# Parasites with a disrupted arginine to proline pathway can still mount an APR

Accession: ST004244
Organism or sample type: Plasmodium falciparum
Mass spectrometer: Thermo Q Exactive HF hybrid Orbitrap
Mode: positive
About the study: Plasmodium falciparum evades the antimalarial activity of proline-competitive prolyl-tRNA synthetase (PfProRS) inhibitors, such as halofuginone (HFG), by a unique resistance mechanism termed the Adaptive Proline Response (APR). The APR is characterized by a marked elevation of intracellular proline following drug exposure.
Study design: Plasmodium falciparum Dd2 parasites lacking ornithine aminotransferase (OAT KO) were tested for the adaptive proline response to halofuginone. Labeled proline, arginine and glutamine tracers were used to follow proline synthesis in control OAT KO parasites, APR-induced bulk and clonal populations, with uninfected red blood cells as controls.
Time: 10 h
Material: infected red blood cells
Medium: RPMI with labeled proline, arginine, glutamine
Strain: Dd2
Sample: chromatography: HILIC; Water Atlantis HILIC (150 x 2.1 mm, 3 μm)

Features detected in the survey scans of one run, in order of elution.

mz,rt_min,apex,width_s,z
195.088,3.40,1.3e6,5,-
74.352,3.40,9.0e5,3,-
102.128,3.40,7.4e5,7,-
74.353,3.40,5.6e5,2,-
97.039,3.41,9.8e5,3,-
195.088,3.41,1.3e6,2,-
74.352,3.41,1.1e6,6,-
74.096,3.42,4.3e5,3,-
158.027,3.42,1.1e6,2,-
97.039,3.44,7.4e5,1,-
102.128,3.45,9.0e5,3,-
97.039,3.46,6.1e5,1,-
125.090,3.46,1.6e6,5,1
158.027,3.47,9.4e5,2,-
666.132,3.47,5.8e5,19,-
195.088,3.48,1.4e6,3,-
74.352,3.48,9.4e5,4,-
114.091,3.48,4.6e5,1,-
187.225,3.49,6.7e5,9,-
118.065,3.49,4.8e5,15,-
158.027,3.49,8.3e5,2,-
153.077,3.49,4.3e5,6,-
196.169,3.49,3.1e6,4,-
102.128,3.49,9.5e5,3,-
118.065,3.51,4.5e5,3,-
196.169,3.52,3.0e6,2,1
100.075,3.52,3.0e6,2,-
102.128,3.52,9.9e5,2,1
250.987,3.52,7.1e5,4,-
74.096,3.52,5.3e5,5,-
141.000,3.52,4.2e5,8,-
158.027,3.55,1.1e6,4,-
141.000,3.55,4.2e5,6,-
125.090,3.55,6.8e5,1,-
170.081,3.56,5.4e5,6,1
195.088,3.56,1.7e6,2,-
187.225,3.56,7.9e5,2,-
125.090,3.56,7.5e5,3,-
74.096,3.56,5.0e5,2,-
100.076,3.58,2.9e6,2,-
195.088,3.58,1.6e6,2,-
102.128,3.58,9.5e5,2,-
74.096,3.58,4.9e5,1,-
158.027,3.61,9.8e5,3,-
170.081,3.62,6.7e5,4,-
102.128,3.62,9.8e5,1,-
250.987,3.63,1.4e6,6,-
74.096,3.63,5.2e5,3,-
195.088,3.63,1.7e6,2,-
211.071,3.64,4.5e5,3,-
196.169,3.64,3.0e6,6,-
158.027,3.65,7.9e5,3,-
250.987,3.65,1.5e6,1,-
102.128,3.65,1.0e6,3,-
170.081,3.66,5.2e5,3,-
100.075,3.67,2.9e6,4,-
250.987,3.67,1.6e6,1,1
195.088,3.67,1.6e6,2,-
199.188,3.67,5.9e5,89,-
102.128,3.67,9.2e5,1,-
153.077,3.69,5.5e5,15,-
195.088,3.69,1.5e6,1,-
102.128,3.69,9.0e5,1,-
250.987,3.69,1.5e6,1,-
195.088,3.71,1.5e6,3,-
197.173,3.71,4.0e5,10,-
102.128,3.72,8.9e5,2,-
211.071,3.73,9.4e5,6,-
265.003,3.73,7.4e5,13,-
102.128,3.74,8.3e5,3,-
158.027,3.74,1.1e6,2,-
118.065,3.75,5.5e5,13,-
100.075,3.75,2.8e6,3,-
141.000,3.76,4.0e5,3,-
102.128,3.77,8.4e5,1,-
153.077,3.77,4.7e5,2,-
100.075,3.78,2.8e6,1,-
102.128,3.79,8.5e5,6,-
100.075,3.79,2.9e6,2,-
125.090,3.79,1.4e6,2,-
279.093,3.79,6.2e5,13,-
74.096,3.79,5.5e5,5,1
141.000,3.80,4.4e5,4,-
100.076,3.82,2.7e6,2,-
153.077,3.83,4.5e5,4,-
250.987,3.83,2.0e6,8,-
100.075,3.83,3.0e6,2,-
123.055,3.83,2.8e6,1,-
195.087,3.83,1.4e6,2,-
196.169,3.84,2.8e6,4,1
118.065,3.85,4.7e5,5,-
74.096,3.87,4.2e5,1,-
118.065,3.87,4.7e5,2,-
100.075,3.88,2.9e6,2,-
196.169,3.88,2.8e6,6,-
187.225,3.88,1.3e6,1,-
211.071,3.88,1.1e6,1,-
102.128,3.88,7.7e5,7,-
198.185,3.90,3.9e6,4,-
100.075,3.90,2.9e6,1,-
250.987,3.90,1.9e6,9,-
158.027,3.91,1.0e6,6,-
314.087,3.91,4.0e5,7,1
100.075,3.91,2.9e6,3,-
195.088,3.91,1.3e6,2,-
118.065,3.92,4.8e5,1,-
100.076,3.94,2.7e6,2,-
114.091,3.94,2.6e6,2,-
195.088,3.94,1.3e6,2,-
632.170,3.94,4.0e5,10,1
118.065,3.95,4.8e5,3,-
170.081,3.96,1.7e6,6,-
151.096,3.96,7.8e5,2,-
100.076,3.96,2.6e6,2,-
216.085,3.97,7.4e5,42,-
114.091,3.98,2.3e6,2,-
195.088,3.98,1.4e6,3,-
74.096,3.98,4.8e5,3,-
198.185,3.98,3.9e6,4,-
170.081,3.98,1.6e6,4,-
745.231,3.98,4.7e5,6,-
102.128,3.99,6.6e5,4,-
158.027,3.99,1.1e6,4,-
196.169,4.00,2.8e6,2,-
692.227,4.00,7.1e5,6,-
196.169,4.01,2.7e6,2,-
198.185,4.01,4.0e6,2,-
100.075,4.01,2.9e6,2,-
114.091,4.01,1.9e6,2,-
118.065,4.01,4.8e5,3,-
151.096,4.02,1.3e6,4,-
195.088,4.02,1.3e6,4,-
153.077,4.02,4.6e5,10,-
158.027,4.04,8.9e5,1,-
250.987,4.04,2.0e6,3,-
198.185,4.05,3.8e6,9,-
196.169,4.05,2.7e6,9,-
265.003,4.05,8.0e5,16,-
153.077,4.05,4.3e5,4,-
177.043,4.05,4.2e5,6,-
100.075,4.06,2.8e6,2,-
118.065,4.07,5.0e5,3,-
195.088,4.09,1.3e6,2,-
187.225,4.09,1.6e6,2,-
151.096,4.09,1.5e6,6,-
102.128,4.09,6.0e5,2,-
158.027,4.10,9.3e5,3,-
187.225,4.11,1.6e6,2,-
347.123,4.11,1.9e6,17,1
348.107,4.11,6.6e5,16,1
153.077,4.11,4.1e5,2,-
250.987,4.12,1.8e6,1,-
265.003,4.12,7.5e5,4,-
118.065,4.12,4.9e5,3,-
179.040,4.12,4.2e5,31,-
279.093,4.12,1.4e6,32,1
195.088,4.12,1.3e6,2,-
102.128,4.12,6.4e5,2,-
74.096,4.12,4.3e5,2,-
177.043,4.12,4.0e5,3,-
151.096,4.13,1.2e6,2,-
158.027,4.14,1.1e6,2,-
141.000,4.14,4.6e5,13,-
158.027,4.16,1.0e6,2,-
195.087,4.16,1.2e6,3,-
102.128,4.16,5.6e5,2,-
250.987,4.16,1.7e6,3,-
265.003,4.16,7.9e5,2,-
177.043,4.16,4.5e5,2,-
187.225,4.18,2.1e6,1,-
100.075,4.19,2.7e6,5,-
121.040,4.21,5.9e5,3,-
196.169,4.22,2.7e6,27,-
195.088,4.23,1.0e6,2,-
177.043,4.23,5.0e5,2,-
250.987,4.23,1.5e6,2,-
139.050,4.23,1.1e6,7,-
102.128,4.23,5.5e5,2,-
114.091,4.25,6.0e5,1,-
195.088,4.26,9.5e5,3,-
121.040,4.26,6.7e5,3,1
618.154,4.26,7.6e5,6,1
130.159,4.26,5.9e5,8,-
654.131,4.26,5.7e5,6,1
118.065,4.27,4.9e5,3,-
144.081,4.27,4.5e5,2,-
198.185,4.27,3.7e6,16,1
158.027,4.27,1.0e6,2,-
141.000,4.27,4.3e5,6,-
100.075,4.28,2.7e6,3,-
114.091,4.28,5.2e5,12,-
195.088,4.29,8.3e5,3,-
195.123,4.29,7.5e5,1,-
100.076,4.29,2.6e6,2,-
130.159,4.29,6.3e5,1,-
144.081,4.29,5.0e5,3,1
118.065,4.30,5.3e5,2,-
141.000,4.32,4.6e5,2,-
108.081,4.32,4.0e5,6,-
250.987,4.33,1.5e6,4,-
177.043,4.33,5.5e5,6,-
102.128,4.34,4.9e5,1,-
118.065,4.36,6.2e5,4,-
141.000,4.37,5.3e5,3,-
250.987,4.38,1.4e6,4,-
195.088,4.38,7.0e5,10,-
102.128,4.38,4.9e5,4,-
650.181,4.39,2.0e6,4,1
703.184,4.39,1.0e6,4,1
187.225,4.39,3.4e6,2,-
118.065,4.40,6.5e5,2,-
177.044,4.40,5.0e5,2,-
195.123,4.41,2.6e6,9,-
125.091,4.41,1.0e6,1,-
158.027,4.42,1.6e6,9,-
100.075,4.43,2.7e6,2,-
118.065,4.43,7.2e5,3,-
187.225,4.44,3.9e6,1,-
298.096,4.44,7.9e5,7,-
177.043,4.44,6.2e5,5,-
250.987,4.44,1.3e6,2,-
314.091,4.44,4.9e5,7,1
125.091,4.44,9.4e5,1,-
102.128,4.44,4.9e5,3,-
250.987,4.47,1.4e6,7,-
158.027,4.49,1.7e6,4,-
216.085,4.49,9.9e5,17,-
141.000,4.51,7.4e5,8,-
177.043,4.53,5.6e5,13,-
100.075,4.54,2.8e6,5,-
158.027,4.54,1.8e6,1,-
118.065,4.55,8.5e5,2,-
141.000,4.56,6.3e5,2,-
130.159,4.56,2.4e6,5,-
74.096,4.57,4.0e5,13,-
158.027,4.57,2.0e6,2,-
102.128,4.57,5.2e5,4,-
100.075,4.58,2.8e6,1,-
118.065,4.58,8.2e5,2,-
141.000,4.58,7.9e5,2,-
100.075,4.59,2.6e6,2,-
158.027,4.59,2.0e6,1,-
250.987,4.59,1.1e6,2,-
216.085,4.61,1.2e6,7,-
118.065,4.61,9.7e5,1,-
141.000,4.61,7.4e5,2,-
152.107,4.61,5.6e5,2,1
216.085,4.62,1.2e6,1,-
118.065,4.63,8.7e5,1,-
186.217,4.63,4.8e5,6,-
102.128,4.63,5.3e5,7,-
198.185,4.64,3.7e6,2,-
100.075,4.65,2.8e6,10,-
578.659,4.65,1.2e6,2,1
250.987,4.65,1.0e6,3,-
202.216,4.66,1.0e6,11,-
125.090,4.66,9.2e5,8,1
139.050,4.66,6.5e5,2,-
141.000,4.67,8.6e5,3,-
130.159,4.69,3.5e6,9,-
494.565,4.69,6.2e5,2,1
118.065,4.69,9.6e5,5,-
141.000,4.70,8.1e5,2,-
139.050,4.70,8.5e5,1,-
118.065,4.71,9.5e5,2,-
150.055,4.72,9.1e5,1,-
139.050,4.72,8.9e5,3,1
187.144,4.72,5.6e5,11,-
186.216,4.72,5.2e5,7,-
250.987,4.72,1.0e6,8,-
198.185,4.74,3.7e6,8,-
196.169,4.74,2.6e6,10,-
202.216,4.74,1.3e6,4,-
202.216,4.75,1.6e6,2,-
118.065,4.76,9.0e5,3,-
141.000,4.77,8.6e5,4,-
182.081,4.77,3.7e6,5,1
186.216,4.77,8.7e5,8,-
186.226,4.78,9.4e5,7,-
242.284,4.78,9.1e5,1,-
186.217,4.78,8.3e5,5,-
168.065,4.78,7.5e5,2,-
326.377,4.78,7.1e5,3,1
202.216,4.79,1.6e6,1,-
158.027,4.80,2.3e6,6,-
168.065,4.80,1.1e6,1,-
141.000,4.80,8.1e5,2,-
360.361,4.80,3.5e6,2,1
298.346,4.80,1.2e6,3,1
168.065,4.83,3.0e6,2,-
141.000,4.83,7.8e5,1,1
270.315,4.83,6.5e5,3,1
102.128,4.83,5.1e5,4,-
100.075,4.83,2.4e6,4,-
182.081,4.84,8.3e5,2,-
358.331,4.84,5.6e5,9,1
202.216,4.84,2.1e6,3,-
187.219,4.84,4.7e5,1,-
244.263,4.85,1.6e6,9,-
118.065,4.85,8.8e5,3,-
198.185,4.85,3.5e6,5,-
286.273,4.86,6.0e5,10,1
244.263,4.86,1.8e6,1,-
330.299,4.86,1.5e6,12,1
328.320,4.86,6.8e5,2,1
272.294,4.86,6.0e5,11,1
100.075,4.87,2.4e6,3,-
216.085,4.87,1.3e6,6,-
187.219,4.87,6.2e5,2,-
202.216,4.88,3.0e6,2,-
118.065,4.88,8.9e5,3,-
187.219,4.88,7.5e5,2,1
244.263,4.90,2.2e6,3,-
131.162,4.90,6.5e5,11,-
141.000,4.90,8.1e5,2,-
97.028,4.90,4.1e5,11,-
239.148,4.91,1.0e6,10,-
198.185,4.92,3.5e6,19,-
169.069,4.92,1.9e6,2,-
187.144,4.92,9.2e5,11,-
146.980,4.92,4.8e5,13,-
196.170,4.92,2.4e6,18,-
144.982,4.92,1.1e6,13,-
108.081,4.92,4.0e5,38,-
141.000,4.94,6.6e5,2,-
187.060,4.94,5.5e5,18,-
182.190,4.94,4.8e5,12,-
100.076,4.95,2.4e6,3,-
118.065,4.95,8.2e5,3,-
177.043,4.95,6.1e5,17,-
187.225,4.96,2.0e6,2,-
187.144,4.96,9.9e5,3,1
146.980,4.96,6.1e5,3,-
169.049,4.96,5.6e5,11,-
145.097,4.96,4.3e5,15,-
332.315,4.96,4.0e5,13,1
169.069,4.97,1.8e6,2,-
144.982,4.98,1.4e6,4,1
187.144,4.98,8.1e5,4,-
158.096,4.98,4.9e5,1,-
141.000,4.99,7.0e5,2,-
158.096,4.99,5.6e5,2,1
285.046,5.00,6.4e5,35,-
169.049,5.00,4.5e5,2,-
100.075,5.01,2.3e6,3,-
169.069,5.01,9.8e5,3,-
102.128,5.01,6.3e5,10,-
141.000,5.01,6.7e5,3,-
130.159,5.02,9.1e5,2,-
138.049,5.03,7.6e5,4,-
143.118,5.03,7.6e5,3,-
158.027,5.03,1.7e6,7,-
198.097,5.03,6.8e5,6,-
102.128,5.03,6.2e5,1,-
446.053,5.05,1.2e6,28,-
501.053,5.05,6.0e5,26,-
709.071,5.05,5.5e5,26,-
340.046,5.05,1.5e6,28,-
713.065,5.05,1.3e6,33,-
711.068,5.05,1.0e6,27,-
336.052,5.05,9.9e5,29,-
715.062,5.05,9.6e5,33,-
448.050,5.05,7.8e5,28,-
499.056,5.05,7.6e5,35,-
179.040,5.05,6.6e5,28,-
177.043,5.05,6.6e5,6,-
130.159,5.05,6.1e5,2,-
497.059,5.05,5.7e5,33,-
391.053,5.05,4.6e5,27,-
287.043,5.05,4.0e5,28,-
102.128,5.06,6.4e5,3,-
124.087,5.06,3.6e6,2,-
118.065,5.07,6.8e5,4,-
143.118,5.07,1.1e6,3,-
130.159,5.08,5.1e5,2,-
444.056,5.11,1.1e6,33,-
177.043,5.11,6.7e5,8,-
717.059,5.11,5.4e5,36,-
122.097,5.11,6.6e5,6,-
338.049,5.12,1.9e6,35,-
168.065,5.12,1.6e6,1,-
143.118,5.12,1.5e6,4,1
342.043,5.12,6.1e5,28,-
393.050,5.12,4.4e5,36,-
442.059,5.12,4.0e5,28,-
118.065,5.12,6.0e5,3,-
198.097,5.13,8.0e5,12,-
180.087,5.13,4.1e5,16,-
441.239,5.14,8.4e5,3,1
165.113,5.14,1.1e6,6,1
118.065,5.15,5.9e5,1,-
725.511,5.15,4.9e5,3,1
287.236,5.15,4.2e5,3,1
742.537,5.15,2.9e6,3,1
714.505,5.15,2.6e6,3,1
740.522,5.15,7.8e5,3,1
738.506,5.15,6.6e5,3,1
697.479,5.15,5.3e5,4,1
158.027,5.16,1.4e6,3,-
716.522,5.17,1.6e6,3,1
